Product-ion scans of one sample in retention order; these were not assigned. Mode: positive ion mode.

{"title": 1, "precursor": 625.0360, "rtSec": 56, "Mz": [477.991, 540.007, 558.018, 622.029, 623.032], "h": [43, 111, 34, 1000, 177]}

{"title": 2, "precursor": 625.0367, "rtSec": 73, "Mz": [477.990, 540.007, 558.017, 622.029, 623.032], "h": [40, 116, 33, 1000, 172]}

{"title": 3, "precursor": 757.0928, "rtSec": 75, "Mz": [136.074, 140.068, 323.897, 644.012, 645.017], "h": [150, 83, 33, 1000, 198]}

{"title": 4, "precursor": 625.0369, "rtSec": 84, "Mz": [477.991, 540.006, 558.017, 622.029, 623.032], "h": [44, 114, 35, 1000, 178]}

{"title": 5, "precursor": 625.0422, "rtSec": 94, "Mz": [477.989, 540.005, 558.018, 622.029, 623.032], "h": [45, 112, 39, 1000, 178]}

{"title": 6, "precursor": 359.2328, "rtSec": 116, "Mz": [139.083, 202.103, 209.164, 237.145, 246.148, 247.153, 249.158, 250.160, 265.121, 266.128, 283.132, 284.135, 301.144, 311.126, 329.139], "h": [47, 65, 62, 84, 1000, 107, 307, 72, 381, 56, 298, 87, 366, 219, 81]}

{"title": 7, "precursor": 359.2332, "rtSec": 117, "Mz": [209.162, 211.110, 237.144, 246.149, 248.146, 249.159, 250.163, 265.121, 283.134, 301.144, 311.127, 319.111, 329.138], "h": [68, 40, 253, 1000, 40, 354, 64, 196, 323, 290, 103, 43, 70]}

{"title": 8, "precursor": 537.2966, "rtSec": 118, "Mz": [249.157, 265.122, 283.133, 284.138, 301.143, 311.127, 312.131, 329.137, 330.141, 491.292, 492.287], "h": [118, 137, 122, 37, 131, 1000, 203, 758, 61, 219, 88]}

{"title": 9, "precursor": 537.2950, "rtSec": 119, "Mz": [249.158, 265.125, 266.123, 283.133, 284.134, 301.144, 311.127, 312.128, 329.137, 330.145, 491.288, 492.294], "h": [111, 116, 38, 165, 31, 103, 1000, 88, 419, 86, 72, 60]}

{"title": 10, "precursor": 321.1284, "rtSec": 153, "Mz": [163.027, 189.043, 207.055, 233.070, 251.079, 261.132, 262.138, 277.095, 303.141, 319.136, 321.124], "h": [99, 81, 108, 76, 67, 441, 54, 92, 67, 1000, 55]}

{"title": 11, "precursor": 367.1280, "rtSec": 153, "Mz": [100.992, 145.017, 163.028, 171.034, 181.039, 189.043, 205.040, 207.055, 225.062, 233.069, 234.073, 251.080, 252.084, 253.082, 259.085, 260.086, 277.095, 278.099, 279.101, 295.102, 321.122, 322.123], "h": [52, 236, 225, 37, 61, 521, 44, 522, 31, 764, 46, 479, 41, 39, 75, 33, 1000, 162, 37, 55, 961, 77]}

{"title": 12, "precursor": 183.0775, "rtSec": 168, "Mz": [56.967, 95.025, 97.968, 98.975, 100.991, 104.030, 112.991, 113.038, 115.008, 116.029, 117.037, 119.001, 124.990, 126.045, 137.013, 139.052, 143.002, 144.005, 145.016, 146.021, 148.055, 161.013, 161.065, 163.028, 177.045, 179.023, 181.037], "h": [54, 78, 83, 144, 1000, 53, 44, 79, 50, 64, 195, 295, 166, 145, 43, 285, 126, 32, 898, 42, 41, 86, 179, 609, 57, 43, 194]}

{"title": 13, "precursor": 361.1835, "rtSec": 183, "Mz": [215.139, 216.140, 223.034, 361.183], "h": [20, 7, 8, 1000]}

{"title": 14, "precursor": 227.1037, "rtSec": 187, "Mz": [98.977, 100.991, 104.030, 113.036, 117.038, 119.002, 124.991, 126.044, 137.013, 139.051, 143.000, 145.017, 146.020, 148.056, 152.058, 161.011, 161.064, 163.027, 171.032, 177.044, 181.038, 183.078, 187.027, 189.043, 190.046, 205.090, 207.054, 208.057, 225.062, 227.103], "h": [31, 487, 37, 78, 79, 190, 46, 150, 41, 380, 62, 1000, 39, 55, 51, 33, 436, 617, 39, 37, 221, 298, 69, 734, 39, 228, 436, 43, 63, 129]}

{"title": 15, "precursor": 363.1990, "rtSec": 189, "Mz": [362.242, 363.199, 363.244], "h": [265, 1000, 39]}

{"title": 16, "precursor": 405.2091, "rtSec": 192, "Mz": [89.059, 405.210], "h": [5, 1000]}

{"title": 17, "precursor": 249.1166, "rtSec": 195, "Mz": [82.017, 100.991, 113.036, 119.002, 124.991, 126.044, 137.010, 139.052, 143.002, 145.016, 148.057, 152.058, 161.065, 163.028, 171.032, 174.072, 177.045, 181.038, 183.078, 187.027, 189.043, 190.047, 196.085, 205.037, 205.090, 207.054, 208.058, 215.059, 225.062, 227.104, 231.055, 233.070, 234.072, 249.117], "h": [31, 420, 38, 164, 65, 125, 31, 384, 55, 930, 54, 126, 615, 705, 41, 107, 38, 214, 373, 43, 1000, 50, 82, 33, 372, 772, 32, 40, 42, 488, 34, 979, 73, 461]}

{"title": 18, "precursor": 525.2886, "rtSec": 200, "Mz": [271.130, 525.289], "h": [8, 1000]}

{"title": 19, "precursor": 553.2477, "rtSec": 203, "Mz": [495.242, 496.249, 523.271, 524.276, 553.246], "h": [143, 44, 19, 17, 1000]}

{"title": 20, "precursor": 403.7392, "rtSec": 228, "Mz": [89.060, 122.063, 133.087, 144.078, 174.070, 177.112, 189.042, 196.085, 205.092, 207.052, 218.099, 221.140, 233.071, 240.112, 251.079, 259.089, 277.096, 284.141, 321.122, 365.147, 381.194, 381.699], "h": [780, 211, 1000, 298, 209, 729, 360, 370, 133, 337, 631, 176, 780, 483, 261, 252, 372, 132, 367, 158, 370, 520]}

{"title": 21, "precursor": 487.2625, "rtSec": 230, "Mz": [89.061, 133.087, 140.068, 166.089, 189.045, 233.070, 305.161, 361.193, 393.206, 428.232, 428.737, 436.219, 437.234, 444.190, 449.241, 450.243, 462.237, 462.746, 463.248, 481.273, 484.255, 484.753, 485.260, 485.754, 487.262], "h": [39, 34, 16, 24, 28, 31, 18, 14, 46, 63, 17, 16, 35, 21, 32, 18, 21, 22, 19, 33, 159, 76, 88, 26, 1000]}

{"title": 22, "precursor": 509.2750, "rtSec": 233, "Mz": [89.062, 133.087, 145.086, 163.026, 207.056, 233.065, 251.079, 261.135, 277.092, 305.157, 305.819, 317.158, 331.175, 349.186, 393.209, 405.212, 437.235, 438.244, 447.236, 449.239, 450.245, 450.744, 451.244, 481.262, 484.256, 484.753, 493.263, 506.265, 506.769, 507.272, 509.275], "h": [23, 25, 9, 9, 11, 20, 8, 11, 10, 16, 8, 10, 9, 38, 31, 20, 36, 11, 12, 17, 15, 11, 8, 26, 13, 7, 26, 113, 38, 23, 1000]}

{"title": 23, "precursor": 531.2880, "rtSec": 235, "Mz": [89.061, 133.086, 177.113, 233.069, 305.157, 349.184, 393.211, 405.210, 437.238, 449.238, 481.260, 493.257, 506.264, 525.289, 526.290, 528.279, 528.781, 529.285, 529.784, 531.288], "h": [16, 16, 8, 10, 8, 17, 20, 10, 20, 12, 21, 11, 8, 17, 5, 79, 57, 19, 5, 1000]}

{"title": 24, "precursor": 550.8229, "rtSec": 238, "Mz": [87.047, 89.060, 133.085, 177.112, 261.133, 277.095, 305.156, 349.181, 361.185, 393.209, 394.210, 437.233, 449.237, 481.263, 482.264, 493.262, 494.271, 502.262, 502.744, 506.277, 525.293, 528.275, 528.777, 537.296, 538.302], "h": [124, 1000, 951, 371, 141, 120, 192, 344, 178, 454, 146, 571, 254, 625, 263, 311, 206, 168, 108, 110, 529, 196, 127, 278, 141]}

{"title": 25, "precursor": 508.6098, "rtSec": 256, "Mz": [89.059, 133.085, 144.077, 177.111, 233.069, 251.080, 277.096, 349.184, 393.211, 405.211, 437.237, 449.235, 481.264, 493.261, 506.603, 506.939, 508.610], "h": [79, 79, 28, 63, 34, 24, 40, 20, 20, 30, 43, 41, 65, 48, 255, 185, 1000]}

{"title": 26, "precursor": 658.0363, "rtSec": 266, "Mz": [80.055, 87.045, 89.060, 90.063, 99.043, 101.059, 102.067, 113.059, 117.091, 124.080, 131.071, 133.085, 134.090, 135.094, 145.087, 146.090, 155.096, 177.111, 221.137, 283.172, 349.174, 405.199, 437.235, 481.261, 494.265, 525.283, 569.310, 596.652, 597.338, 611.667, 612.001, 613.339, 625.345, 655.370], "h": [52, 110, 742, 55, 62, 98, 65, 54, 38, 88, 34, 1000, 73, 44, 119, 35, 43, 416, 54, 40, 34, 38, 64, 36, 30, 57, 72, 34, 43, 52, 43, 57, 47, 44]}

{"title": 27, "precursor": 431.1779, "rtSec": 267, "Mz": [124.937, 185.115, 186.118, 287.063, 288.065, 431.178], "h": [136, 44, 5, 129, 12, 1000]}

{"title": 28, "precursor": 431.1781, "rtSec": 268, "Mz": [124.938, 142.948, 185.114, 287.063, 288.067, 375.115, 431.178], "h": [173, 5, 48, 145, 11, 6, 1000]}

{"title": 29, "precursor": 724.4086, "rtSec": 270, "Mz": [89.060, 133.085, 144.077, 145.089, 146.094, 166.094, 177.111, 221.136, 261.129, 349.189, 393.215, 431.187, 437.233, 449.240, 481.260, 525.287, 569.311, 581.315, 611.323, 613.342, 625.337, 657.371, 658.375, 669.359, 701.387, 702.395, 722.062, 722.400, 722.728, 724.399], "h": [230, 348, 76, 30, 30, 29, 175, 33, 42, 40, 33, 35, 85, 41, 83, 66, 122, 41, 47, 89, 31, 65, 28, 29, 77, 36, 104, 196, 97, 1000]}

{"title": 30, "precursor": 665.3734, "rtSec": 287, "Mz": [622.030, 623.032, 663.366, 665.371], "h": [72, 37, 38, 1000]}

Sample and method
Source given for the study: Marine Sediment
Mass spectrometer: impact
Study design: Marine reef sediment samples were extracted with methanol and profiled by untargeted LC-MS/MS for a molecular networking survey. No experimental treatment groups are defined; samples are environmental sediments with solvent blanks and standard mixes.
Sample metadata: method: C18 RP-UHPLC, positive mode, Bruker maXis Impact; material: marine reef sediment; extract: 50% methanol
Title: SEED Sediment Samples Dec 2018
